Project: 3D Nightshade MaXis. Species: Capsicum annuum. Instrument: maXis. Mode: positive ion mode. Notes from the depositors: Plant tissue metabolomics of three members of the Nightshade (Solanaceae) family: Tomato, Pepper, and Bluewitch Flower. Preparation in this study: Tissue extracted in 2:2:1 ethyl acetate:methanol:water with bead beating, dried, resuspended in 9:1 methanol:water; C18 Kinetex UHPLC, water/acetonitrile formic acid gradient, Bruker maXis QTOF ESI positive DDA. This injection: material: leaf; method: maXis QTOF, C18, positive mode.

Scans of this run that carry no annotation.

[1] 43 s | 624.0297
Main peaks, >10%	540.0054 622.0288
Other peaks, <10%	331.9504 393.9683 413.9742 415.9697 475.9900 477.9886 541.0070 558.0162 624.0319

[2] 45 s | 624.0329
Main peaks, >10%	540.0050 622.0288
Other peaks, <10%	331.9544 393.9657 455.9859 475.9889 477.9895 558.0175 624.0319

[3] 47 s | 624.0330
Main peaks, >10%	540.0046 622.0296
Other peaks, <10%	393.9689 455.9872 477.9880 558.0162 624.0316

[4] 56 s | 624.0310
Main peaks, >10%	540.0048 622.0281
Other peaks, <10%	393.9697 455.9871 475.9922 477.9884 558.0145 624.0291

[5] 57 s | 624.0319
Main peaks, >10%	540.0029 622.0287
Other peaks, <10%	331.9516 393.9680 455.9822 475.9909 477.9871 541.0040 558.0175 624.0302

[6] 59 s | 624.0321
Main peaks, >10%	540.0050 622.0277
Other peaks, <10%	393.9672 455.9877 475.9899 477.9887 558.0139

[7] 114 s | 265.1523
Main peaks, >10%	145.0269 149.0596 177.0529 178.0558
Other peaks, <10%	117.0329 136.9317 146.0321 179.0593 248.1257

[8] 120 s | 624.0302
Main peaks, >10%	540.0041 622.0289
Other peaks, <10%	393.9686 413.9737 475.9889 477.9875 558.0135 624.0351

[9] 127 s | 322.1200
Main peaks, >10%	160.0382 234.0201 235.0224
Other peaks, <10%	161.0440 164.0144 192.0094 236.0163 305.0945 322.1165

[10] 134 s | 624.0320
Main peaks, >10%	540.0043 622.0282
Other peaks, <10%	393.9689 413.9756 415.9683 475.9943 477.9893 558.0164

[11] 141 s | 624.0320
Main peaks, >10%	540.0051 622.0282
Other peaks, <10%	331.9523 393.9681 413.9764 455.9853 475.9919 477.9869 558.0162

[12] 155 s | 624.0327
Main peaks, >10%	540.0055 622.0284
Other peaks, <10%	393.9693 475.9930 477.9872 558.0148 624.0287

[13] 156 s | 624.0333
Main peaks, >10%	540.0045 622.0292
Other peaks, <10%	393.9683 455.9848 475.9919 477.9877 558.0136 624.0284

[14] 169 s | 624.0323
Main peaks, >10%	540.0042 622.0286
Other peaks, <10%	393.9683 455.9854 475.9953 477.9891 541.0051 558.0165

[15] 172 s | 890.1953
Main peaks, >10%	287.0525 288.0580 343.0111
Other peaks, <10%	289.0603 324.9980 361.0219 362.0251 379.0355 403.0281 449.1090 487.0422 619.0970 671.0723

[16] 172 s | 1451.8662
Main peaks, >10%	287.0532 288.0560 581.1487
Other peaks, <10%	289.0572 449.1064 582.1521

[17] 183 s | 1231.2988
Main peaks, >10%	271.0579 272.0604 287.0530 288.0560
Other peaks, <10%	289.0579 535.1064 667.1436

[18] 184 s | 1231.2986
Main peaks, >10%	271.0577 272.0616 287.0529 288.0560
Other peaks, <10%	273.0608 289.0566 433.1100 565.1573 667.1404

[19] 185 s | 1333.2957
Main peaks, >10%	287.0536 288.0561 667.1496
Other peaks, <10%	535.1078 668.1522

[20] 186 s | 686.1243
Main peaks, >10%	287.0529 288.0556 309.0347
Other peaks, <10%	223.0540 237.0061 310.0379 325.0005 343.0087 361.0196 379.0273 403.0280 403.0813 487.0565 511.0489 603.1298 619.0937 620.0921 667.1439

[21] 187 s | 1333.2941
Main peaks, >10%	287.0536 288.0570 667.1492
Other peaks, <10%	289.0576 535.1058 668.1544

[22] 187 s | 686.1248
Main peaks, >10%	287.0534 288.0544 309.0342 361.0204
Other peaks, <10%	219.0144 289.0573 310.0387 325.0000 333.0490 343.0096 379.0305 393.0671 403.0281 487.0515 511.0493 529.0594 603.1277 604.1331 619.0995 645.1349 661.0927 667.1481

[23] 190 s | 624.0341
Main peaks, >10%	540.0051 622.0289
Other peaks, <10%	393.9680 475.9899 477.9857 558.0157 624.0316

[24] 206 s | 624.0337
Main peaks, >10%	540.0037 622.0289
Other peaks, <10%	331.9497 393.9676 415.9702 455.9825 475.9939 477.9865 558.0150 624.0326

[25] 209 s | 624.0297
Main peaks, >10%	540.0046 622.0281
Other peaks, <10%	455.9847 477.9884 558.0161

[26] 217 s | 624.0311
Main peaks, >10%	540.0050 622.0288
Other peaks, <10%	455.9859 475.9934 477.9876 558.0155 624.0311

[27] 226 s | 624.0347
Main peaks, >10%	540.0051 622.0293
Other peaks, <10%	124.1114 393.9695 475.9927 477.9877 558.0165 624.0337

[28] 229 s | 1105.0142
Main peaks, >10%	129.0537 261.0247 279.0378 321.0479 363.0885 364.0912 365.1032 405.0691 467.1066 489.2478 562.2446 562.7427 765.4042 766.4041 767.4179 768.4208
Other peaks, <10%	215.1764 271.2402 393.0695 451.1111 490.2500 635.3067

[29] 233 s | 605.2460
Main peaks, >10%	201.0046 219.0153 237.0252 261.0263 262.0307 279.0374 321.0476 335.0623 347.0272 389.0361 467.0687 489.2472
Other peaks, <10%	107.0860 163.1465 175.1494 203.1765 215.1759 271.2406 303.0335 307.0326 363.0588 407.0488

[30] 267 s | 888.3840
Main peaks, >10%	109.1002 119.0838 121.1001 145.0994 159.1162 161.1317 189.1606 201.0058 215.1756 219.0159 261.0268 279.0363 321.0475 335.0633 347.0245 357.1706 375.1816 389.0377 407.0517 467.0680 489.2500 490.2562
